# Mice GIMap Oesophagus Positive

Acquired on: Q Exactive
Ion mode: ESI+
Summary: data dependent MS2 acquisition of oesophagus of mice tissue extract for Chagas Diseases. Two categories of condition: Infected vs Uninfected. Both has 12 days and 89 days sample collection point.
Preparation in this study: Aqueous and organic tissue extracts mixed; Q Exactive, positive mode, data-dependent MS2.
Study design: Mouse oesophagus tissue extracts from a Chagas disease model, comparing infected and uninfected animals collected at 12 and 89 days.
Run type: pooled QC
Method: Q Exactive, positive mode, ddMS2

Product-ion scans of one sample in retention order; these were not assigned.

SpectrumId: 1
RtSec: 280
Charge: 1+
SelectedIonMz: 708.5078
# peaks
57.070 [47.00]
60.045 [2.05]
86.096 [2.22]
91.054 [3.81]
147.117 [4.67]
184.074 [6.12]
251.047 [12.32]
327.078 [100.00]
328.081 [6.15]
383.140 [46.19]
439.203 [75.68]
440.207 [3.59]
495.266 [62.99]
551.328 [23.60]
607.391 [49.51]
663.453 [33.96]
665.459 [3.37]
END

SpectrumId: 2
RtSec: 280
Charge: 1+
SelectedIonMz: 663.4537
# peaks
57.070 [51.32]
91.054 [5.86]
147.117 [7.62]
153.070 [2.73]
233.036 [4.63]
251.047 [15.19]
327.078 [100.00]
383.141 [64.94]
439.203 [66.89]
495.266 [49.85]
551.329 [48.19]
607.391 [35.13]
663.454 [6.51]
END

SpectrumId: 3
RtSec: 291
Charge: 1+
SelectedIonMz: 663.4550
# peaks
57.070 [52.10]
91.054 [6.94]
147.117 [6.81]
233.036 [4.04]
251.047 [16.72]
327.078 [100.00]
383.141 [66.94]
439.203 [68.31]
495.266 [51.86]
551.329 [55.66]
607.391 [41.38]
663.452 [9.77]
END

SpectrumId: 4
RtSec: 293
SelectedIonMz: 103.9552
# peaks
58.065 [4.85]
60.081 [100.00]
62.929 [39.80]
87.908 [3.26]
END

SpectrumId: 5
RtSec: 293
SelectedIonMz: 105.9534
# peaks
64.927 [100.00]
79.029 [7.29]
105.954 [5.64]
END

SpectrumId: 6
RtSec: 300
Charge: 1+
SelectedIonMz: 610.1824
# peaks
73.047 [73.34]
91.057 [59.91]
114.073 [31.18]
149.045 [19.90]
167.056 [10.81]
221.085 [16.56]
225.042 [5.16]
239.095 [20.23]
267.000 [4.49]
268.979 [23.05]
281.052 [13.75]
285.010 [36.91]
299.062 [26.66]
355.070 [100.00]
400.985 [4.65]
402.962 [4.90]
415.037 [5.13]
418.995 [4.26]
END

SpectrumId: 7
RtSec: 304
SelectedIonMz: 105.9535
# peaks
64.927 [100.00]
79.029 [26.56]
90.088 [5.74]
END

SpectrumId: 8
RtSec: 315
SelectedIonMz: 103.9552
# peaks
58.065 [6.96]
60.081 [100.00]
62.929 [43.82]
69.034 [2.78]
END

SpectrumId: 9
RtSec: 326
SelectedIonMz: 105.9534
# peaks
64.927 [100.00]
76.016 [5.79]
79.029 [11.25]
END

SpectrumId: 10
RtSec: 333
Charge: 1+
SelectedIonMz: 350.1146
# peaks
62.929 [3.26]
103.955 [4.60]
121.966 [9.09]
138.993 [2.89]
144.982 [5.51]
186.993 [8.99]
204.019 [3.32]
210.009 [12.34]
211.004 [5.62]
227.035 [14.11]
228.019 [8.98]
229.014 [11.00]
251.035 [7.60]
252.030 [3.35]
268.062 [100.00]
309.088 [45.36]
350.115 [13.35]
END

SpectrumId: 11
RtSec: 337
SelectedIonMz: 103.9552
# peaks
58.065 [13.31]
60.081 [100.00]
62.929 [54.39]
END

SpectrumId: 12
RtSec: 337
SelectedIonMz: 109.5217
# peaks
65.992 [2.63]
71.940 [3.76]
72.937 [7.97]
74.998 [3.79]
77.999 [38.23]
86.006 [3.00]
87.004 [100.00]
89.008 [4.68]
90.948 [5.12]
96.009 [6.28]
98.013 [14.39]
END

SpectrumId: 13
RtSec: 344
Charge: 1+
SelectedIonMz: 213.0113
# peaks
55.055 [2.81]
63.929 [3.42]
69.034 [2.67]
80.931 [18.12]
83.086 [2.72]
85.959 [4.66]
88.076 [17.79]
103.947 [6.86]
107.942 [3.67]
113.964 [3.09]
121.958 [38.38]
127.969 [14.84]
130.933 [2.77]
130.958 [100.00]
148.969 [54.79]
162.984 [2.54]
171.961 [7.09]
171.985 [46.14]
END

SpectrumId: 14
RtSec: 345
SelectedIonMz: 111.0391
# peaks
78.999 [12.27]
87.004 [10.24]
88.004 [100.00]
90.009 [2.21]
97.010 [18.49]
98.961 [2.16]
99.013 [3.02]
END

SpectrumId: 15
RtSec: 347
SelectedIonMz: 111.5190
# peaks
57.935 [2.21]
78.999 [8.75]
79.996 [2.86]
88.004 [100.00]
89.002 [60.16]
97.009 [22.42]
98.007 [15.70]
98.961 [2.01]
100.011 [12.18]
END

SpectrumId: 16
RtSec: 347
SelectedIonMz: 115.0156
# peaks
69.070 [3.24]
72.937 [2.52]
73.938 [2.62]
80.057 [8.41]
82.994 [59.28]
92.000 [100.00]
95.003 [3.70]
97.084 [2.38]
101.005 [2.69]
104.009 [3.53]
115.015 [6.22]
END

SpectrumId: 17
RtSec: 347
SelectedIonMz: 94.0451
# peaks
62.024 [23.50]
71.029 [100.00]
80.034 [7.86]
82.014 [8.94]
83.038 [5.38]
94.045 [6.65]
END

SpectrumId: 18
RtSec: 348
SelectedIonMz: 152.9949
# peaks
70.942 [70.12]
70.958 [10.14]
79.997 [15.16]
88.004 [12.16]
88.952 [13.61]
89.002 [80.42]
98.007 [17.10]
100.014 [11.13]
101.011 [7.92]
111.020 [7.08]
111.968 [100.00]
112.018 [60.69]
115.964 [7.32]
117.960 [36.89]
129.979 [9.27]
135.970 [17.68]
140.975 [7.00]
152.995 [11.32]
END

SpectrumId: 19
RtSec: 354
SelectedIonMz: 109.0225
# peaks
67.054 [4.28]
67.924 [2.36]
70.942 [8.95]
74.998 [2.22]
77.001 [43.04]
86.006 [100.00]
88.952 [5.52]
95.011 [2.08]
98.014 [4.90]
109.023 [5.49]
END

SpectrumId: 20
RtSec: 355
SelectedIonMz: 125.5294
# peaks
55.054 [3.63]
56.965 [6.08]
71.952 [2.34]
84.044 [3.65]
84.927 [4.37]
84.938 [13.70]
84.960 [100.00]
102.948 [18.44]
102.970 [7.95]
END

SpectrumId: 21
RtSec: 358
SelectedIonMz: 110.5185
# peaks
72.937 [12.78]
77.999 [31.98]
87.004 [100.00]
88.004 [13.96]
90.948 [5.29]
96.009 [5.91]
END

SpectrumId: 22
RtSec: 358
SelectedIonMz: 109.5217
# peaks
72.937 [8.11]
77.999 [32.10]
86.006 [3.58]
87.004 [100.00]
90.948 [3.65]
96.009 [6.74]
END

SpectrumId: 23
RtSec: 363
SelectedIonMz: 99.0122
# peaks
57.045 [100.00]
71.049 [23.72]
71.060 [7.11]
81.070 [8.85]
END

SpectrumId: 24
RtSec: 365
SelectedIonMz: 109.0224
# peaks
67.054 [4.67]
70.942 [6.87]
74.997 [3.51]
77.001 [27.83]
86.006 [100.00]
88.952 [4.22]
95.012 [5.46]
98.014 [3.84]
END

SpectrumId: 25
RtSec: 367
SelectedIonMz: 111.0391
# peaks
77.999 [6.48]
78.999 [12.99]
87.004 [18.70]
88.004 [100.00]
97.010 [27.59]
98.962 [3.70]
99.013 [4.76]
END

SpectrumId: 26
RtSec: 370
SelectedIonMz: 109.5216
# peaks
72.937 [6.78]
77.999 [32.62]
86.006 [2.77]
87.004 [100.00]
90.948 [4.23]
96.009 [7.44]
END

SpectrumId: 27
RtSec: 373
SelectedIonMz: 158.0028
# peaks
60.987 [4.78]
74.938 [3.68]
78.997 [44.36]
80.945 [2.48]
95.086 [2.20]
97.008 [47.09]
102.013 [3.70]
102.091 [3.38]
106.992 [100.00]
115.047 [2.41]
115.964 [3.37]
116.967 [2.71]
120.024 [5.11]
125.003 [64.65]
130.008 [17.85]
139.982 [4.23]
148.018 [6.71]
158.003 [3.29]
END

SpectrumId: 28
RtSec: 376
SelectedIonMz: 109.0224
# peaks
65.992 [2.81]
67.054 [8.20]
70.942 [6.60]
74.998 [3.27]
77.001 [29.71]
81.070 [4.45]
86.006 [100.00]
88.952 [5.51]
95.012 [10.27]
98.013 [5.49]
END

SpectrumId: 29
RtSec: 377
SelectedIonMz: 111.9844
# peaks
59.930 [2.24]
67.054 [4.11]
70.942 [21.56]
70.958 [6.78]
79.997 [6.64]
88.004 [4.76]
88.952 [6.04]
89.002 [100.00]
94.065 [6.21]
97.010 [2.63]
98.007 [27.03]
100.957 [2.43]
END

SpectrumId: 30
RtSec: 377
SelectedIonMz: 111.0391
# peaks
77.999 [4.02]
78.999 [9.25]
87.004 [9.95]
88.004 [100.00]
97.010 [28.54]
98.962 [2.94]
END
